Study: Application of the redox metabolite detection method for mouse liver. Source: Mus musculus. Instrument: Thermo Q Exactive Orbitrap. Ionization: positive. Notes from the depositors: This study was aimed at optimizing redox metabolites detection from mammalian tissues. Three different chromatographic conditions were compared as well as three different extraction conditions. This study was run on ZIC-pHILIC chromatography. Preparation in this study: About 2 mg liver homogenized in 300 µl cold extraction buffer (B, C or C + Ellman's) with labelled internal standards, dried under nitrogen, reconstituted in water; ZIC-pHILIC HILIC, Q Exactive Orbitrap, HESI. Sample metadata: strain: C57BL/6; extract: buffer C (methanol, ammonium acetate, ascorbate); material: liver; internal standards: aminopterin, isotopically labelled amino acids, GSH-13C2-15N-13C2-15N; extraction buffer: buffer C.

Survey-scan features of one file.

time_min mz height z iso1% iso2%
10.07 774.054 6.7e4 - - -
10.07 541.021 6.5e4 - - -
10.11 97.028 2.1e5 - - -
10.11 213.016 1.8e5 - - -
10.11 422.036 1.7e5 - - -
10.11 671.061 1.5e5 - - -
10.11 649.079 1.3e5 - - -
10.11 342.069 9.9e4 - - -
10.11 370.101 7.0e4 - - -
10.11 388.181 6.3e4 - - -
10.11 187.079 4.7e4 - - -
10.11 115.112 4.1e4 - - -
10.11 372.066 3.8e4 - - -
10.11 460.269 3.7e4 - - -
10.11 140.118 2.5e4 - - -
10.15 276.119 2.5e5 - - -
10.15 405.009 2.2e5 - - -
10.15 188.055 1.8e5 - - -
10.15 464.373 1.5e5 - - -
10.15 196.073 1.3e5 - - -
10.15 625.115 8.3e4 - - -
10.15 381.100 8.3e4 - - -
10.15 142.050 8.2e4 - - -
10.15 559.095 7.7e4 - - -
10.15 954.105 7.4e4 - - -
10.15 210.061 6.6e4 - - -
10.15 646.038 5.4e4 - - -
10.15 653.146 5.2e4 - - -
10.15 437.345 5.1e4 - - -
10.15 457.169 4.3e4 - - -
10.15 463.147 3.5e4 - - -
10.18 369.007 1.1e5 - - -
10.18 112.051 8.8e4 - - -
10.18 227.064 8.4e4 - - -
10.18 376.145 7.6e4 - - -
10.18 282.118 4.1e4 - - -
10.18 360.061 4.1e4 - - -
10.18 431.384 3.5e4 - - -
10.18 394.352 3.5e4 - - -
10.22 353.112 2.3e5 - - -
10.22 511.097 1.9e5 - - -
10.22 652.053 1.6e5 - - -
10.22 182.058 5.2e4 - - -
10.22 169.122 3.3e4 - - -
10.22 183.149 3.0e4 - - -
10.26 172.072 1.9e5 - - -
10.26 191.066 1.3e5 - - -
10.26 260.053 1.2e5 - - -
10.26 450.158 7.7e4 - - -
10.26 664.462 5.5e4 - - -
10.26 280.104 5.3e4 - - -
10.26 526.431 5.2e4 - - -
10.26 472.001 4.8e4 - - -
10.26 403.305 4.8e4 - - -
10.26 276.166 4.7e4 - - -
10.26 324.059 4.7e4 - - -
10.26 203.184 4.4e4 - - -
10.26 273.119 4.3e4 - - -
10.26 138.091 3.0e4 - - -
10.29 365.105 2.5e5 - - -
10.29 231.097 2.2e5 - - -
10.29 139.018 1.5e5 - - -
10.29 262.103 1.5e5 - - -
10.29 255.009 1.2e5 - - -
10.29 236.998 7.7e4 - - -
10.29 156.987 7.5e4 - - -
10.29 322.295 4.4e4 - - -
10.29 374.063 4.2e4 - - -
10.29 251.034 3.6e4 - - -
10.29 158.056 3.3e4 - - -
10.29 332.999 3.2e4 - - -
10.29 121.040 3.1e4 - - -
10.29 335.074 2.9e4 - - -
10.33 439.142 1.2e5 - - -
10.33 213.048 5.9e4 - - -
10.33 451.007 5.3e4 - - -
10.33 380.241 4.2e4 - - -
10.33 187.071 3.8e4 - - -
10.33 210.196 3.3e4 - - -
10.33 144.987 3.2e4 - - -
10.33 101.060 3.0e4 - - -
10.33 117.102 2.7e4 - - -
10.37 261.144 1.0e5 - - -
10.37 126.103 8.3e4 - - -
10.37 196.980 7.4e4 - - -
10.37 806.569 6.1e4 - - -
10.37 208.118 4.7e4 - - -
10.37 444.332 4.0e4 - - -
10.37 782.568 3.9e4 - - -
10.37 370.052 3.6e4 - - -
10.37 340.394 3.5e4 - - -
10.37 253.180 3.2e4 - - -
10.37 468.389 2.9e4 - - -
10.37 170.093 2.6e4 - - -
10.40 393.018 1.5e5 - - -
10.40 234.077 1.2e5 - - -
10.40 119.086 9.7e4 - - -
10.40 492.405 8.5e4 - - -
10.40 380.096 6.8e4 - - -
10.40 292.114 6.1e4 - - -
10.40 235.092 5.9e4 - - -
10.40 110.071 5.4e4 - - -
10.40 343.143 5.2e4 - - -
10.40 165.087 5.1e4 - - -
10.40 176.165 4.6e4 - - -
10.40 561.198 4.6e4 - - -
10.40 143.082 4.2e4 - - -
10.40 145.170 4.2e4 - - -
10.40 231.026 4.1e4 - - -
10.40 72.081 4.0e4 - - -
10.40 124.040 4.0e4 - - -
10.40 241.049 3.8e4 - - -
10.40 269.088 3.8e4 - - -
10.40 760.582 3.6e4 - - -
10.40 387.010 3.4e4 - - -
10.40 128.071 3.4e4 - - -
10.40 424.363 3.3e4 - - -
10.40 380.337 3.2e4 - - -
10.40 425.044 3.0e4 - - -
10.40 153.114 2.8e4 - - -
10.40 266.123 2.7e4 - - -
10.44 128.954 1.6e5 - - -
10.44 275.171 1.4e5 - - -
10.44 239.014 6.1e4 - - -
10.44 274.990 4.6e4 - - -
10.44 332.005 3.7e4 - - -
10.44 230.042 3.5e4 - - -
10.44 143.040 3.4e4 - - -
10.44 117.139 3.2e4 - - -
10.44 512.415 2.8e4 - - -
10.44 327.253 2.7e4 - - -
10.47 232.140 2.3e5 - - -
10.47 262.151 1.7e5 - - -
10.47 299.121 1.4e5 - - -
10.47 312.167 4.2e4 - - -
10.47 173.165 3.1e4 - - -
10.47 172.097 2.7e4 - - -
10.47 178.123 2.6e4 - - -
10.47 220.182 2.5e4 - - -
10.51 253.008 8.2e4 - - -
10.51 354.139 8.1e4 - - -
10.51 204.134 6.5e4 - - -
10.51 399.347 5.9e4 - - -
10.51 234.144 5.7e4 - - -
10.51 327.078 3.9e4 - - -
10.51 226.159 3.2e4 - - -
10.51 123.117 3.1e4 - - -
10.51 185.117 3.0e4 - - -
10.51 159.065 2.4e4 - - -
10.55 185.990 1.3e5 - - -
10.55 120.966 4.5e4 - - -
10.55 221.077 3.9e4 - - -
10.55 220.004 3.1e4 - - -
10.55 251.070 2.7e4 - - -
10.58 346.041 1.2e5 - - -
10.58 758.568 1.1e5 - - -
10.58 283.967 8.1e4 - - -
10.58 496.340 6.8e4 - - -
10.58 283.045 4.2e4 - - -
10.58 195.968 3.6e4 - - -
10.58 297.916 3.5e4 - - -
10.58 232.170 3.4e4 - - -
10.58 155.118 3.2e4 - - -
10.58 305.268 2.9e4 - - -
10.58 230.140 2.4e4 - - -
10.62 262.907 1.4e5 - - -
10.62 218.984 1.2e5 - - -
10.62 402.056 7.3e4 - - -
10.62 145.050 6.0e4 - - -
10.62 275.934 5.6e4 - - -
10.62 424.038 5.5e4 - - -
10.62 284.022 4.9e4 - - -
10.62 190.050 4.1e4 - - -
10.62 168.123 4.0e4 - - -
10.62 250.188 3.9e4 - - -
10.62 156.138 3.6e4 - - -
10.62 156.991 3.4e4 - - -
10.62 424.960 3.4e4 - - -
10.62 229.235 3.1e4 - - -
10.62 240.925 3.0e4 - - -
10.62 300.983 3.0e4 - - -
10.62 226.098 2.8e4 - - -
10.62 173.154 2.8e4 - - -
10.62 431.384 2.4e4 - - -
10.62 168.138 2.4e4 - - -
10.66 263.124 1.1e5 - - -
10.66 380.858 8.9e4 - - -
10.66 373.911 6.4e4 - - -
10.66 430.862 6.2e4 - - -
10.66 452.844 5.4e4 - - -
10.66 316.961 5.3e4 - - -
10.66 112.051 5.0e4 - - -
10.66 260.053 4.8e4 - - -
10.66 298.992 4.5e4 - - -
10.66 208.191 3.6e4 - - -
10.66 335.135 3.6e4 - - -
10.66 224.084 3.6e4 - - -
10.66 436.866 3.1e4 - - -
10.66 148.025 3.0e4 - - -
10.66 247.227 2.3e4 - - -
